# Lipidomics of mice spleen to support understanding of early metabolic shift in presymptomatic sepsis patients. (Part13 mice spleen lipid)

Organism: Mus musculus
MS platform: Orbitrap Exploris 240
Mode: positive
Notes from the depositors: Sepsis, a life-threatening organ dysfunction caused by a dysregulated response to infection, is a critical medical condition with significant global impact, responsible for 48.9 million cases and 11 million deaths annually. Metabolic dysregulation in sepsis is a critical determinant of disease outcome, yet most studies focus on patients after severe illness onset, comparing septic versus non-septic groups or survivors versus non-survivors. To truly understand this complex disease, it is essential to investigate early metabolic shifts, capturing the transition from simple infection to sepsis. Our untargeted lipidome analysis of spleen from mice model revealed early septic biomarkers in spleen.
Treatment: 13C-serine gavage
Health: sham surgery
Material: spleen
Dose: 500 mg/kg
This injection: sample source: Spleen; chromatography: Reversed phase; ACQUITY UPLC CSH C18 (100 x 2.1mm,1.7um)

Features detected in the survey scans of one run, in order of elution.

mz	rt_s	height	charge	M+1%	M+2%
648.629	847	7.2e5	1	49	-
1100.218	847	7.1e5	1	79	74
656.596	847	6.0e5	-	-	-
758.605	847	4.9e5	1	57	-
1416.284	847	4.4e5	-	-	-
1294.284	847	4.3e5	-	-	-
707.702	847	4.3e5	-	-	-
1307.291	847	4.2e5	-	-	-
1334.220	847	4.1e5	-	-	-
1157.269	847	3.9e5	-	-	-
1133.275	847	3.3e5	-	-	-
793.612	847	3.2e5	-	-	-
1010.254	847	3.2e5	-	-	-
1009.165	847	3.1e5	-	-	-
476.307	847	3.0e5	-	-	-
1125.192	847	2.7e5	-	-	-
848.515	847	2.6e5	-	-	-
1421.271	847	2.6e5	-	-	-
1344.241	847	2.6e5	-	-	-
616.463	847	2.4e5	-	-	-
1262.357	848	1.4e6	1	122	-
1024.341	848	1.0e6	1	99	92
982.255	848	8.7e5	-	-	-
1053.375	848	8.3e5	1	69	-
1249.338	848	8.0e5	-	-	-
1308.298	848	6.3e5	-	-	-
665.461	848	4.6e5	-	-	-
1038.352	848	4.2e5	-	-	-
1229.222	848	4.1e5	-	-	-
1213.278	848	3.9e5	-	-	-
1012.252	848	3.8e5	-	-	-
1011.254	848	3.6e5	-	-	-
926.270	848	2.9e5	-	-	-
625.237	848	2.8e5	-	-	-
1052.373	848	7.5e5	-	-	-
1039.352	848	4.6e5	-	-	-
608.598	848	4.5e5	-	-	-
702.413	848	3.0e5	-	-	-
440.358	848	2.6e5	-	-	-
540.447	848	2.4e5	-	-	-
